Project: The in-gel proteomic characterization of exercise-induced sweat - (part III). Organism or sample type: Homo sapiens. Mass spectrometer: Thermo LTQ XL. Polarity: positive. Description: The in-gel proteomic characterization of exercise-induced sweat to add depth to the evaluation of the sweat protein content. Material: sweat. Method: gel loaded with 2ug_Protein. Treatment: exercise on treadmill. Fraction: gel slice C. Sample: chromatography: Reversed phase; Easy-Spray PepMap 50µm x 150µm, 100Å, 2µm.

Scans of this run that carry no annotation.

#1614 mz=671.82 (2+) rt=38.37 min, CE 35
mass/charge|Int.
256.99|7
258.19|5
276.19|11
362.12|4
375.32|28
522.33|58
532.24|11
577.86|8
586.78|100
587.63|4
593.36|43
641.43|5
651.22|6
664.44|13
732.30|6
750.38|21
803.33|7
811.47|31
821.27|38
926.52|32
950.32|5
968.35|35
1041.52|59
1049.41|5
1067.42|31
1154.59|5
1172.53|99
1196.55|14

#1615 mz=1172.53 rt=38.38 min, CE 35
mass/charge|Int.
502.24|10
520.36|10
522.37|41
536.22|13
552.33|15
562.08|10
593.45|30
633.43|16
634.39|10
649.37|12
651.36|29
664.45|18
667.29|21
705.38|20
732.31|11
748.28|12
762.25|13
766.44|21
780.37|25
798.43|35
811.51|85
879.36|26
895.40|10
897.44|36
926.50|100
1008.55|12
1026.62|18
1154.60|24

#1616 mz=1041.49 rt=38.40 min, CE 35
mass/charge|Int.
375.27|14
405.11|8
431.15|7
449.10|9
502.16|20
520.21|20
522.32|30
534.24|7
536.30|8
551.24|10
552.23|11
574.18|8
593.39|21
601.24|8
631.25|7
649.23|20
651.27|11
664.51|10
667.24|52
721.38|7
748.35|20
766.30|32
811.46|100
877.36|9
895.31|19
926.52|46
1023.56|24
1024.52|23

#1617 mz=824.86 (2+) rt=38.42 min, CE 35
mass/charge|Int.
310.24|7
496.38|17
523.23|41
565.31|7
609.34|13
636.11|32
737.47|39
766.35|7
775.80|10
783.22|83
789.84|7
794.63|7
796.60|8
802.46|10
804.29|9
806.09|41
806.79|23
807.48|26
866.54|100
912.30|29
1012.55|11
1013.49|52
1040.40|9
1126.58|68
1153.49|21
1210.41|8
1339.38|20
1502.43|11

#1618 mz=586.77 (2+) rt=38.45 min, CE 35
mass/charge|Int.
247.06|20
276.16|8
362.10|26
375.25|17
449.01|10
463.21|14
481.09|21
491.22|6
509.10|15
522.34|45
552.26|7
562.08|14
562.91|9
568.58|10
569.38|7
578.00|13
593.43|7
633.27|6
651.24|17
664.37|90
798.28|11
811.51|42
897.50|8
926.53|100
927.52|7
1026.33|11
1041.52|55
1042.50|6

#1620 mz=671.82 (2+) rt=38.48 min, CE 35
mass/charge|Int.
256.96|6
258.19|6
276.14|11
362.18|5
375.18|29
522.43|60
532.32|9
577.87|5
586.84|100
587.70|4
593.46|41
641.33|5
664.41|13
722.31|4
732.28|5
750.33|20
803.28|7
811.56|29
820.70|5
821.31|38
926.52|35
950.28|5
968.43|35
1041.54|63
1067.37|29
1154.64|5
1172.53|100
1196.45|17

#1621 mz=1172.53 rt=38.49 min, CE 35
mass/charge|Int.
375.22|11
520.15|12
522.30|46
536.16|16
552.39|13
558.12|12
580.14|10
593.35|31
633.24|18
649.25|13
651.42|33
664.55|19
667.25|23
682.25|13
705.23|19
748.30|11
762.32|12
766.35|24
780.32|30
781.39|11
798.47|34
811.45|92
879.33|25
897.34|33
926.49|100
1008.42|12
1026.39|21
1154.56|39

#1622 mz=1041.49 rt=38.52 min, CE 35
mass/charge|Int.
375.36|13
405.31|7
449.22|6
502.08|17
520.13|20
522.25|26
534.32|6
536.39|8
551.16|9
552.30|8
574.35|7
593.39|20
601.26|9
622.36|9
649.32|19
650.24|7
651.32|10
664.35|11
667.38|44
721.20|9
748.36|18
766.30|28
811.44|100
895.41|17
926.49|44
1012.71|7
1023.57|27
1024.48|21

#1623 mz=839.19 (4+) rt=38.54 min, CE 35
mass/charge|Int.
503.38|16
605.55|14
677.47|16
678.48|14
758.53|72
764.74|18
770.58|89
779.67|14
788.76|14
802.43|17
808.21|41
820.12|16
821.31|49
825.49|35
826.10|100
854.32|23
860.28|31
866.27|16
896.62|26
910.46|16
918.76|17
919.71|16
996.92|14
998.88|20
1005.95|15
1155.60|14
1199.91|24
1298.97|39

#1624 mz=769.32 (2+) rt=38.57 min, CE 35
mass/charge|Int.
520.33|20
614.79|13
622.31|11
640.24|11
650.29|16
666.18|15
699.22|14
733.41|17
734.68|13
742.00|15
746.20|18
747.61|16
748.44|16
749.59|13
750.67|69
751.57|100
754.48|11
756.77|19
759.44|27
854.30|16
855.77|14
1000.60|24
1018.39|30
1070.40|16
1079.17|21
1080.15|14
1105.42|13
1348.42|18

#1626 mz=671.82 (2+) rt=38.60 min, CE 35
mass/charge|Int.
257.00|6
258.20|6
276.13|12
362.04|5
375.28|25
417.19|6
522.40|54
532.24|10
578.03|5
586.88|100
593.54|41
636.24|5
641.24|11
653.16|6
662.83|5
664.41|15
732.30|5
750.17|19
803.22|9
811.46|25
821.28|36
926.48|30
950.32|5
968.41|34
1041.48|68
1067.34|28
1172.48|100
1196.40|12

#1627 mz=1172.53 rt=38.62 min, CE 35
mass/charge|Int.
520.32|9
522.32|35
534.17|9
536.30|10
552.30|15
593.31|32
633.26|13
649.28|12
651.28|31
664.46|19
667.34|20
691.35|10
705.29|15
732.34|9
748.57|9
766.35|18
780.30|29
781.30|9
798.36|31
811.42|75
879.42|21
895.28|10
897.34|32
926.45|100
1008.49|10
1026.44|20
1153.67|11
1154.58|32

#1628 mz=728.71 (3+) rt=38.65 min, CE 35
mass/charge|Int.
356.19|9
359.25|15
474.42|7
521.27|7
586.51|8
603.32|9
621.89|28
622.69|12
679.72|18
690.96|19
694.62|24
710.43|11
711.51|16
717.56|40
744.04|9
800.79|49
802.59|7
858.06|15
858.75|11
906.09|12
906.92|11
913.71|19
915.03|74
915.69|75
942.62|7
962.92|13
971.56|100
972.22|87

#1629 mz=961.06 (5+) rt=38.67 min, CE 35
mass/charge|Int.
653.38|8
746.47|10
747.09|7
888.36|9
889.28|8
897.08|59
897.81|59
902.85|12
903.56|36
911.31|15
935.28|7
943.73|12
1029.62|6
1079.45|6
1144.28|25
1148.00|8
1148.61|37
1151.57|8
1161.63|8
1166.78|6
1168.67|7
1176.72|8
1203.84|100
1204.52|86
1237.37|11
1266.23|8
1304.14|15
1627.91|6

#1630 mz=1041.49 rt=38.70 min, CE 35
mass/charge|Int.
375.29|14
448.99|8
502.02|20
520.19|23
522.29|28
534.08|9
536.23|8
551.20|11
552.19|12
593.30|14
601.30|8
622.31|13
649.23|21
650.16|8
651.40|11
664.41|10
667.26|53
721.38|9
748.33|20
766.31|34
811.44|100
877.59|8
895.31|19
926.42|57
1012.66|9
1013.78|8
1023.39|38
1024.56|33

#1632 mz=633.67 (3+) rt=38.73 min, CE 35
mass/charge|Int.
351.49|5
418.91|9
432.70|32
433.38|10
454.23|6
454.90|3
468.44|100
482.98|79
512.34|9
518.51|13
554.28|5
581.34|8
625.42|5
694.64|21
701.46|11
738.45|5
768.08|8
768.71|3
803.44|3
841.81|8
864.55|9
865.55|4
877.33|8
935.56|39
936.56|16
964.60|56
965.63|20
1035.64|5

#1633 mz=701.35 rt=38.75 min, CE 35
mass/charge|Int.
234.34|1
235.22|2
277.18|5
294.19|3
379.66|1
380.28|11
398.31|2
408.29|1
424.17|1
499.37|1
517.28|1
526.32|3
527.37|7
537.69|1
538.51|4
544.58|1
545.31|4
553.34|2
554.35|7
640.36|2
656.32|5
657.50|3
666.40|1
673.49|100
682.83|2
683.59|8
684.45|11

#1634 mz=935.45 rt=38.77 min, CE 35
mass/charge|Int.
277.16|1
380.22|1
701.45|1
761.36|1
779.54|2
822.57|1
836.59|1
847.74|2
848.58|3
863.66|2
864.50|11
874.62|1
890.52|5
891.63|1
907.51|100
916.71|1
917.51|3
918.49|11

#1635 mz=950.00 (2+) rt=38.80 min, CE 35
mass/charge|Int.
365.22|14
512.42|14
581.37|13
637.90|39
638.55|21
694.66|96
738.48|11
768.25|100
841.47|35
842.12|45
863.32|32
864.46|20
876.96|34
877.67|45
935.51|57
936.55|22
1161.64|33
1162.72|13
1274.72|27
1275.83|13
1387.75|42
1388.81|24
1534.90|30
1535.95|26
1605.91|18
1606.91|14
1681.92|16
1682.89|15

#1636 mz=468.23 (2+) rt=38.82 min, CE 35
mass/charge|Int.
162.13|3
233.15|3
235.10|3
261.10|4
313.07|2
380.59|9
381.33|3
386.95|12
394.89|17
399.81|3
408.18|2
418.96|4
419.99|2
432.68|12
445.97|5
450.25|3
454.47|100
459.50|23
528.42|3
625.37|2
647.37|3
675.41|5
701.41|5
718.46|7
719.54|2
772.51|3
798.46|5
838.53|3

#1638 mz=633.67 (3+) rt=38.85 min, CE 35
mass/charge|Int.
351.28|6
418.76|7
432.90|41
454.26|10
468.49|100
483.00|77
512.30|8
518.35|11
518.96|5
554.41|5
581.54|10
625.38|6
694.62|24
701.47|10
738.57|5
768.00|6
768.79|5
803.71|6
841.49|3
842.17|4
864.54|11
865.53|4
877.33|9
935.54|36
936.59|15
964.61|56
965.62|21
1035.69|6

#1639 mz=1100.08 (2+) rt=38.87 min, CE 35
mass/charge|Int.
418.24|33
729.51|100
730.52|15
826.43|26
828.59|29
922.47|13
939.49|30
999.32|18
1040.58|83
1041.56|13
1067.48|12
1079.55|13
1084.66|24
1085.60|26
1141.57|13
1159.63|37
1260.69|71
1261.69|13
1373.80|58
1374.80|14
1453.74|10
1470.68|73
1471.73|19
1586.96|19
1781.89|74
1782.86|35
1868.91|28
1869.86|13

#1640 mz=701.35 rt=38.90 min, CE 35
mass/charge|Int.
235.18|3
249.10|1
277.14|5
294.26|2
380.21|11
398.26|2
408.35|2
499.25|1
517.35|2
526.57|4
527.46|6
538.45|5
545.28|5
553.36|2
554.37|7
640.33|2
642.32|1
656.48|5
657.48|4
666.41|1
673.40|100
682.71|2
683.52|8
684.44|11

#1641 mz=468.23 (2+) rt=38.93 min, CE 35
mass/charge|Int.
162.17|3
233.03|6
235.25|3
261.19|3
372.74|3
380.74|11
381.42|4
386.84|14
394.93|27
399.79|4
408.34|3
418.78|4
419.71|3
431.89|3
432.83|16
445.67|7
449.36|4
450.17|6
454.36|100
454.96|29
459.48|28
528.25|5
625.49|3
675.42|8
701.52|5
718.43|7
772.34|3
798.46|6

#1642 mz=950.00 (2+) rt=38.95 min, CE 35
mass/charge|Int.
512.29|12
581.57|23
638.12|59
694.46|63
695.07|27
738.44|12
768.16|100
841.78|66
863.36|32
864.46|19
876.96|29
877.60|34
931.74|15
932.54|15
935.53|53
936.62|19
1161.70|24
1162.69|15
1274.65|21
1275.76|13
1387.72|35
1388.73|25
1534.92|27
1535.91|23
1605.85|14
1606.74|15
1681.84|23
1682.86|18

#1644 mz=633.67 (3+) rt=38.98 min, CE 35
mass/charge|Int.
351.29|4
418.77|9
432.92|34
454.42|9
468.47|100
483.01|76
512.32|7
518.61|10
554.35|5
581.66|10
625.43|6
694.66|17
701.42|11
702.43|3
738.46|4
768.00|7
768.66|4
803.73|4
842.08|3
864.38|10
865.53|3
867.52|3
877.61|5
935.56|38
936.63|13
964.62|50
965.60|22
1035.67|6

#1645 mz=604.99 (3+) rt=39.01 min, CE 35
mass/charge|Int.
360.25|11
439.25|12
440.14|12
475.81|26
491.06|14
510.08|19
511.09|13
521.03|12
547.95|16
555.73|18
559.03|14
560.03|23
567.26|12
569.32|23
573.36|16
573.97|16
577.22|14
580.72|15
583.90|16
586.11|47
586.95|100
588.24|22
589.57|12
595.66|54
711.09|32
717.20|68
742.38|17
747.52|11

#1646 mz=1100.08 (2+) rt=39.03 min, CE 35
mass/charge|Int.
418.53|30
729.45|100
730.56|13
826.46|33
828.53|29
922.56|14
939.51|31
1040.64|89
1041.61|15
1067.46|16
1079.55|20
1081.86|22
1082.89|27
1085.25|21
1141.69|19
1159.59|43
1260.76|83
1261.76|15
1373.69|54
1374.84|13
1452.80|17
1453.80|16
1470.67|62
1471.72|22
1586.86|21
1781.97|65
1782.97|28
1868.81|30

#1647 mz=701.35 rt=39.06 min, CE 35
mass/charge|Int.
235.18|2
277.16|5
294.27|2
380.20|12
398.29|1
408.34|1
517.17|2
526.58|3
527.46|7
538.42|5
545.27|6
553.52|2
554.37|6
579.56|1
600.73|3
640.52|1
641.74|1
656.40|5
657.39|3
666.70|1
671.26|1
673.43|100
679.41|1
682.51|3
683.45|9
684.39|12
691.36|1
692.10|2

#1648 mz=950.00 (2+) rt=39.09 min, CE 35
mass/charge|Int.
365.30|14
581.65|29
638.18|56
694.62|96
768.31|100
841.57|32
842.20|40
863.21|31
864.63|16
868.35|14
877.29|77
903.59|13
931.86|21
932.65|22
935.52|55
936.53|27
1161.67|26
1162.64|15
1274.68|25
1275.68|18
1387.79|40
1388.88|27
1534.83|37
1536.01|34
1605.82|15
1606.95|18
1681.96|17
1682.88|13

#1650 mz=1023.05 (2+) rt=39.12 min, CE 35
mass/charge|Int.
392.15|3
491.28|3
610.33|3
638.52|4
696.45|3
712.58|14
778.16|4
833.65|5
841.56|7
842.48|5
893.80|7
970.63|12
976.59|3
982.29|7
990.53|3
993.20|4
1004.67|5
1005.57|5
1057.77|3
1069.58|5
1075.70|6
1114.34|4
1204.67|6
1262.81|3
1279.74|100
1280.77|15
1333.65|14
1407.82|8

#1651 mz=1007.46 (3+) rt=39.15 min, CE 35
mass/charge|Int.
582.38|13
780.46|24
795.41|11
828.32|9
859.90|9
866.55|19
867.59|7
868.96|29
872.92|7
876.19|16
885.08|29
929.40|11
967.38|53
972.03|15
978.01|74
979.56|8
984.06|27
988.99|11
989.75|13
1068.99|9
1097.78|10
1163.64|100
1164.74|23
1276.77|14
1372.41|12
1391.56|10
1461.61|13
1559.80|18

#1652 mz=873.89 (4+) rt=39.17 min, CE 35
mass/charge|Int.
642.86|4
688.39|26
694.18|3
698.47|9
707.46|8
716.48|15
737.43|19
797.36|10
800.44|3
833.71|13
853.82|4
855.41|5
856.58|14
858.37|18
926.51|8
932.72|5
947.79|12
983.31|3
1031.87|100
1032.72|23
1040.64|3
1105.17|10
1105.88|10
1155.55|3
1169.77|3
1284.51|6
1431.64|5
1432.64|3

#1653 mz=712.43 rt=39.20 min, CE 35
mass/charge|Int.
226.04|20
323.18|9
340.10|50
341.13|13
425.40|29
436.28|22
451.18|6
453.18|100
470.26|9
480.20|7
487.34|26
521.36|27
531.74|7
532.40|26
538.42|37
548.45|10
549.37|73
566.42|76
584.38|11
615.38|6
625.46|21
677.50|28
693.70|11
694.47|45
695.55|33
697.50|7
700.08|6
702.78|10

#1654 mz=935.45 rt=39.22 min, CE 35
mass/charge|Int.
277.08|1
380.32|1
701.67|1
751.40|1
761.46|1
779.47|2
819.34|1
822.44|1
833.97|1
836.49|1
847.42|1
848.50|3
863.80|3
864.56|10
890.51|5
891.54|2
903.83|2
907.56|100
916.68|4
917.65|8
918.53|9

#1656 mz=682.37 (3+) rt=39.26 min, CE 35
mass/charge|Int.
247.07|4
356.88|9
438.36|4
551.78|3
602.79|3
638.28|6
667.58|14
701.49|3
704.68|5
712.50|27
713.51|6
778.25|11
841.51|7
842.51|8
843.18|5
891.50|8
893.73|4
900.29|100
901.27|3
950.31|9
970.53|6
971.54|3
973.89|6
976.62|4
1075.58|5
1076.53|3
1204.69|3
1333.63|3

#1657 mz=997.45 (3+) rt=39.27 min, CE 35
mass/charge|Int.
582.55|10
780.71|31
795.44|9
797.47|9
800.52|8
849.13|7
857.81|17
858.55|8
866.51|17
900.69|6
905.74|31
914.61|78
976.43|8
979.60|7
1063.18|11
1097.64|6
1098.46|8
1134.23|7
1163.64|100
1164.66|27
1276.78|14
1277.79|6
1314.91|14
1379.24|9
1391.76|10
1431.51|26
1432.52|9
1559.73|12

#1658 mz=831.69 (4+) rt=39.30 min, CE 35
mass/charge|Int.
596.57|16
605.47|18
639.21|12
652.89|14
758.52|33
759.49|10
760.55|16
773.21|40
798.38|19
814.27|23
815.44|16
816.65|25
817.89|11
818.62|92
845.55|14
850.43|12
882.24|12
932.52|14
944.08|13
947.95|11
1001.86|100
1027.52|14
1045.72|11
1058.10|30
1060.35|14
1069.23|19
1108.74|20
1284.35|11

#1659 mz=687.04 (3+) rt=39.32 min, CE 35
mass/charge|Int.
247.07|4
356.76|8
438.42|4
638.16|4
652.33|3
669.29|9
674.64|18
677.60|5
711.67|7
712.43|42
713.49|7
778.20|7
785.10|8
840.84|3
841.75|5
849.77|11
855.52|3
898.18|4
900.40|4
907.24|100
957.38|14
970.64|4
980.78|8
984.64|4
1075.71|4
1089.56|4
1204.55|4
1347.75|4

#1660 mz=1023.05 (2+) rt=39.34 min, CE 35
mass/charge|Int.
502.43|7
638.36|11
712.53|15
748.48|10
752.45|14
770.39|18
778.16|6
841.58|7
842.69|8
844.94|7
918.53|9
923.26|11
970.66|10
1075.53|7
1178.71|8
1275.73|100
1276.79|36
1279.78|80
1280.78|40
1333.69|10
1386.90|10
1403.77|13
1404.88|7
1407.87|8
1518.86|19
1519.97|9
1543.82|6
1656.81|11

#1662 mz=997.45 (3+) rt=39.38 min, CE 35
mass/charge|Int.
582.48|7
780.65|28
795.50|11
797.46|10
800.55|7
849.08|7
854.15|8
857.82|17
866.49|13
897.03|8
900.61|7
905.86|33
914.61|80
976.36|9
1063.25|9
1097.83|10
1098.78|10
1134.28|6
1163.63|100
1164.66|27
1276.67|14
1314.89|9
1379.69|8
1391.72|10
1431.58|26
1432.60|9
1559.81|12
1827.82|6

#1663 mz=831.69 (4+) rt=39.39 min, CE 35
mass/charge|Int.
379.92|19
596.64|18
605.47|17
653.25|26
661.71|15
714.75|15
758.44|44
759.52|28
773.02|34
780.30|45
781.33|15
797.95|18
814.29|27
816.27|27
817.17|15
818.58|100
881.77|23
932.56|16
947.18|18
1001.02|18
1001.85|76
1008.67|17
1009.98|15
1045.71|15
1058.38|38
1069.18|15
1108.58|18
1283.99|17

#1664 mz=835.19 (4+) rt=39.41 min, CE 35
mass/charge|Int.
379.81|14
596.68|18
605.44|17
658.00|13
714.65|14
719.59|12
758.51|47
759.42|34
765.28|72
776.58|14
780.22|41
802.98|40
816.71|22
817.67|28
819.97|13
822.04|100
855.01|15
890.58|13
932.63|23
951.16|19
1008.68|49
1009.48|20
1045.58|15
1065.11|15
1203.94|20
1247.45|12
1290.72|17
1291.38|11

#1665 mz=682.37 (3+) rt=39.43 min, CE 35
mass/charge|Int.
247.02|4
356.83|8
438.41|5
602.98|4
638.34|5
653.57|3
667.35|11
668.04|5
696.24|3
704.80|5
712.50|29
713.54|7
766.45|3
778.26|12
829.23|3
833.50|3
841.52|7
842.75|11
891.31|6
893.69|5
900.31|100
949.98|5
950.65|4
970.56|8
973.93|7
1075.59|7
1076.68|3
1204.70|3

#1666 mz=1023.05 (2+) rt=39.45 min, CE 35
mass/charge|Int.
389.21|6
502.49|7
638.37|11
642.44|6
712.59|10
748.47|12
752.51|15
770.43|19
893.77|6
918.53|8
923.24|9
970.54|9
1075.62|6
1178.65|6
1204.66|6
1275.79|100
1276.81|36
1279.81|70
1280.75|29
1297.62|7
1333.65|9
1386.89|9
1403.73|11
1407.86|6
1518.80|15
1519.87|6
1543.77|7
1656.71|10

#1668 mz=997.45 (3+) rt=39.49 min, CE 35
mass/charge|Int.
582.61|9
716.67|6
780.65|36
795.41|10
797.49|10
849.12|10
854.09|7
858.05|22
866.40|16
905.44|15
906.20|18
914.62|76
976.41|7
1054.42|9
1063.28|10
1098.49|11
1134.27|8
1163.65|100
1164.70|30
1191.74|8
1276.65|15
1277.73|6
1315.15|6
1391.65|11
1431.60|27
1432.68|9
1559.88|13
1827.79|7

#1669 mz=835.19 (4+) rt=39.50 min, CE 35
mass/charge|Int.
379.97|19
596.56|21
605.51|18
653.16|19
658.15|17
662.10|18
714.74|18
758.55|56
759.63|47
765.38|100
780.09|37
780.72|17
797.23|20
803.12|52
817.44|22
820.30|20
821.61|20
822.31|84
855.06|19
882.23|14
932.54|25
951.31|24
1008.67|53
1009.37|43
1045.63|17
1065.53|31
1247.45|16
1291.03|34

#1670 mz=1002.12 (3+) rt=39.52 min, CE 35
mass/charge|Int.
712.38|8
724.25|9
780.69|33
795.40|11
811.43|10
854.21|11
856.83|8
865.17|27
866.47|19
912.51|16
913.24|20
921.08|8
921.70|70
922.59|11
981.00|9
1070.38|10
1097.92|9
1163.67|100
1164.72|44
1276.72|17
1277.78|11
1298.63|8
1321.93|13
1391.61|9
1445.56|27
1446.60|12
1559.84|13
1841.85|8

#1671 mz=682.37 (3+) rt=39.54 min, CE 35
mass/charge|Int.
247.13|3
356.82|9
438.35|5
603.07|4
638.31|7
649.42|3
667.37|12
668.09|5
696.54|3
704.75|6
712.52|27
713.57|7
778.23|13
841.61|7
842.88|12
891.04|3
891.80|5
893.52|3
900.34|100
950.34|9
970.59|6
971.58|3
973.84|8
976.65|2
1075.58|5
1076.64|3
1204.69|3
1205.69|3

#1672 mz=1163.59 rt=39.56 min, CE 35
mass/charge|Int.
438.11|7
440.29|12
491.10|7
509.37|9
537.30|24
555.43|30
609.37|61
684.33|21
702.43|21
724.47|19
755.49|6
765.42|7
773.47|7
783.35|22
795.38|25
801.40|30
866.64|14
912.47|24
930.51|47
979.51|18
999.41|14
1017.53|22
1035.51|19
1048.52|8
1127.45|15
1133.51|7
1145.03|32
1145.67|100

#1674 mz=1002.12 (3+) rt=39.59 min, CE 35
mass/charge|Int.
780.65|41
795.44|14
811.43|11
829.82|19
864.95|25
866.47|18
912.39|15
913.07|22
921.40|56
922.04|20
932.57|9
944.33|9
980.83|10
984.83|8
1070.07|13
1097.67|14
1105.76|12
1163.60|100
1164.74|28
1187.73|9
1198.73|9
1276.78|19
1321.58|8
1386.37|13
1391.67|9
1445.65|34
1446.73|10
1559.71|15
